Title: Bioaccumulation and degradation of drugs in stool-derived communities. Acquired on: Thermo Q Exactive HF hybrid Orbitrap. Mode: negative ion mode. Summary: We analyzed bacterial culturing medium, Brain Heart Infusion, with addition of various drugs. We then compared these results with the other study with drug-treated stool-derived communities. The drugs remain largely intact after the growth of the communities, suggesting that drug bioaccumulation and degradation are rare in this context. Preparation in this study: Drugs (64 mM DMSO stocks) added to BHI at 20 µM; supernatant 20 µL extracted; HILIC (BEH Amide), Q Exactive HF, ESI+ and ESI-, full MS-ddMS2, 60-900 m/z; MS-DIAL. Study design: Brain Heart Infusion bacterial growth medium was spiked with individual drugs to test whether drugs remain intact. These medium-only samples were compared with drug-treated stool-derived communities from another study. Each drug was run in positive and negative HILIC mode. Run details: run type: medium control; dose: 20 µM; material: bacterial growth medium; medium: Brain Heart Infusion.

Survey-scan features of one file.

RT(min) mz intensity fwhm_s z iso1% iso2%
2.23 455.192 3.1e5 2 - - -
2.23 270.146 2.7e5 2 - - -
2.23 328.113 2.6e5 2 - - -
2.23 292.136 2.3e5 2 - - -
2.23 301.197 2.0e5 3 - - -
2.23 269.037 2.0e5 3 - - -
2.23 146.045 1.9e5 6 - - -
2.23 320.135 1.8e5 3 - - -
2.24 70.945 7.4e5 3 - - -
2.24 368.102 4.7e5 3 - - -
2.24 327.135 4.7e5 2 - - -
2.24 142.972 4.6e5 3 - - -
2.24 231.161 4.1e5 3 - - -
2.24 279.099 3.3e5 3 - - -
2.24 87.972 3.2e5 3 - - -
2.24 363.111 3.2e5 2 - - -
2.24 197.973 1.9e5 2 - - -
2.24 370.099 1.6e5 2 - - -
2.24 125.946 1.5e5 2 - - -
2.25 82.971 1.2e6 3 - - -
2.25 329.127 1.1e6 3 1 22 29
2.25 332.126 5.1e5 3 - - -
2.25 140.975 4.9e5 3 - - -
2.25 136.891 4.4e5 3 - - -
2.25 174.946 3.8e5 3 - - -
2.25 195.976 3.0e5 3 - - -
2.25 193.979 2.5e5 2 - - -
2.25 89.969 2.4e5 2 - - -
2.25 252.942 1.7e5 2 - - -
2.25 227.069 6.6e5 2 - - -
2.25 183.082 2.1e5 5 - - -
2.26 315.057 1.0e6 3 - - -
2.26 200.067 9.1e5 3 - - -
2.26 328.094 8.6e5 2 - - -
2.26 221.024 6.7e5 2 - - -
2.26 238.041 6.4e5 2 - - -
2.26 170.056 6.1e5 2 - - -
2.26 373.177 4.9e5 2 - - -
2.26 215.082 4.2e5 2 - - -
2.26 212.056 2.7e5 4 - - -
2.26 373.188 1.3e5 2 - - -
2.27 369.178 1.3e6 2 - - -
2.27 207.836 1.2e6 2 - - -
2.27 205.839 1.2e6 2 - - -
2.27 245.114 1.2e6 2 - - -
2.27 252.057 1.2e6 2 - - -
2.27 217.030 7.6e5 5 - - -
2.27 362.186 7.2e5 3 - - -
2.27 334.177 7.1e5 3 - - -
2.27 488.262 6.3e5 3 - - -
2.27 231.098 6.2e5 4 - - -
2.27 320.102 5.6e5 2 - - -
2.27 164.002 5.3e5 1 - - -
2.27 370.154 5.3e5 3 - - -
2.27 407.152 5.3e5 2 - - -
2.27 527.192 5.2e5 2 - - -
2.27 198.808 5.1e5 2 - - -
2.27 158.082 5.0e5 16 - - -
2.27 247.049 5.0e5 2 - - -
2.27 152.002 4.4e5 2 - - -
2.27 330.167 4.4e5 2 - - -
2.27 209.833 4.4e5 1 - - -
2.27 423.181 4.1e5 2 - - -
2.27 167.001 3.9e5 2 - - -
2.27 254.067 3.7e5 2 - - -
2.27 483.247 3.5e5 5 - - -
2.27 228.037 3.4e5 5 - - -
2.27 197.858 3.4e5 1 - - -
2.27 462.246 3.2e5 2 - - -
2.27 247.076 3.2e5 1 - - -
2.27 322.118 2.9e5 2 - - -
2.27 196.811 2.8e5 5 - - -
2.27 449.181 2.8e5 2 - - -
2.27 425.193 2.3e5 5 - - -
2.27 275.125 2.3e5 2 - - -
2.27 88.003 2.2e5 3 - - -
2.27 529.190 2.1e5 2 - - -
2.27 386.157 1.9e5 2 - - -
2.27 202.072 1.8e5 2 - - -
2.27 285.157 1.8e5 3 - - -
2.27 247.040 1.7e5 3 - - -
2.27 114.055 1.6e5 3 - - -
2.27 105.018 1.6e5 3 - - -
2.27 128.958 1.5e6 2 - - -
2.27 405.155 1.4e6 2 - - -
2.27 366.180 1.1e6 2 - - -
2.27 231.931 7.0e5 1 - - -
2.27 316.151 4.1e5 6 - - -
2.27 442.231 4.1e5 2 - - -
2.27 352.129 3.5e5 2 - - -
2.27 495.206 3.5e5 3 - - -
2.27 252.112 2.9e5 2 - - -
2.27 257.114 2.7e5 2 - - -
2.27 443.287 1.5e5 3 - - -
2.27 267.075 1.4e5 3 - - -
2.27 112.040 1.4e5 2 - - -
2.28 314.209 1.2e6 2 1 17 -
2.28 215.067 7.0e5 2 - - -
2.28 466.231 6.2e5 2 - - -
2.28 239.059 5.1e5 2 - - -
2.28 457.163 4.7e5 2 - - -
2.29 445.129 1.3e6 2 - - -
2.29 279.013 9.5e5 2 - - -
2.29 68.995 8.2e5 3 - - -
2.29 551.321 5.4e5 4 1 34 -
2.29 240.001 4.3e5 2 - - -
2.29 360.977 4.3e5 2 - - -
2.29 116.050 3.8e5 2 - - -
2.29 249.088 3.7e5 2 - - -
2.29 95.807 3.4e5 2 - - -
2.29 332.165 3.3e5 2 - - -
2.29 216.135 3.3e5 1 - - -
2.29 310.002 3.0e5 2 - - -
2.29 236.104 2.8e5 2 - - -
2.29 95.809 2.7e5 2 - - -
2.29 331.207 2.1e5 2 - - -
2.29 415.202 2.1e5 6 - - -
2.29 204.079 2.1e5 1 - - -
2.29 321.966 2.0e5 2 - - -
2.29 406.118 1.3e6 2 - - -
2.29 238.004 1.2e6 2 - - -
2.29 467.192 1.2e6 2 - - -
2.29 184.072 7.3e5 4 - - -
2.29 165.068 5.9e5 2 - - -
2.29 120.927 5.8e5 4 - - -
2.29 241.038 4.9e5 2 - - -
2.29 210.077 4.6e5 2 - - -
2.29 208.114 3.9e5 2 - - -
2.29 405.927 3.5e5 2 - - -
2.29 196.072 3.5e5 3 - - -
2.29 456.237 2.2e5 2 - - -
2.29 292.076 1.9e5 2 - - -
2.30 417.226 1.1e6 2 1 28 -
2.30 238.131 3.4e5 2 - - -
2.30 62.009 2.0e5 2 - - -
2.30 62.008 1.9e5 2 - - -
2.30 72.008 1.3e5 5 - - -
2.31 499.918 7.1e5 2 - - -
2.31 397.246 7.0e5 4 1 24 -
2.31 242.078 5.1e5 2 - - -
2.31 454.967 5.0e5 2 - - -
2.31 257.162 4.3e5 2 - - -
2.31 337.152 3.8e5 2 - - -
2.31 303.168 3.5e5 2 - - -
2.31 583.880 3.1e5 2 - - -
2.31 300.135 2.6e5 2 - - -
2.31 342.178 2.2e5 2 - - -
2.31 288.851 2.1e5 4 - - -
2.31 543.190 2.1e5 2 - - -
2.31 501.916 1.8e5 2 - - -
2.31 392.194 1.3e5 2 - - -
2.32 431.230 6.8e5 3 - - -
2.32 410.170 3.9e5 3 1 20 -
2.32 288.084 3.5e5 2 - - -
2.32 211.062 2.2e5 2 - - -
2.32 153.032 2.1e5 2 - - -
2.32 384.155 2.1e5 3 - - -
2.32 667.841 1.7e5 2 - - -
2.32 245.093 1.6e5 2 - - -
2.32 202.892 1.5e5 4 - - -
2.32 282.156 1.5e5 3 - - -
2.32 363.179 1.1e6 3 - - -
2.32 291.099 9.8e5 3 1 17 -
2.32 299.138 7.8e5 2 - - -
2.32 247.112 6.8e5 2 1 18 -
2.32 381.972 6.7e5 2 - - -
2.32 425.205 6.0e5 2 1 19 -
2.32 298.010 5.4e5 2 - - -
2.32 409.184 5.0e5 3 1 28 -
2.32 214.919 3.8e5 3 - - -
2.32 465.933 3.7e5 2 - - -
2.32 549.895 3.4e5 2 - - -
2.32 370.815 3.1e5 4 - - -
2.32 375.060 2.4e5 2 - - -
2.32 454.777 2.0e5 3 - - -
2.32 345.086 1.9e5 2 - - -
2.32 718.689 1.7e5 2 - - -
2.32 383.970 1.5e5 2 - - -
2.33 548.767 1.2e6 2 1 8 47
2.33 632.729 7.1e5 2 - - -
2.33 716.691 3.5e5 2 - - -
2.33 634.727 3.2e5 2 - - -
2.33 633.857 2.6e5 2 - - -
2.33 170.057 2.5e5 3 - - -
2.33 176.092 2.4e5 3 - - -
2.33 439.220 2.3e5 3 - - -
2.33 538.738 1.8e5 3 - - -
2.33 372.812 1.8e5 3 - - -
2.33 800.652 1.6e5 2 - - -
2.33 540.736 1.5e5 3 - - -
2.33 717.818 1.5e5 2 - - -
2.33 279.084 1.4e5 2 - - -
2.33 295.141 1.3e5 2 - - -
2.34 243.062 6.5e5 3 - - -
2.34 200.067 4.5e5 3 - - -
2.34 429.218 4.3e5 3 1 22 -
2.34 224.115 3.1e5 2 - - -
2.34 131.084 2.3e5 2 - - -
2.34 468.148 2.1e5 3 - - -
2.34 211.082 1.7e5 3 - - -
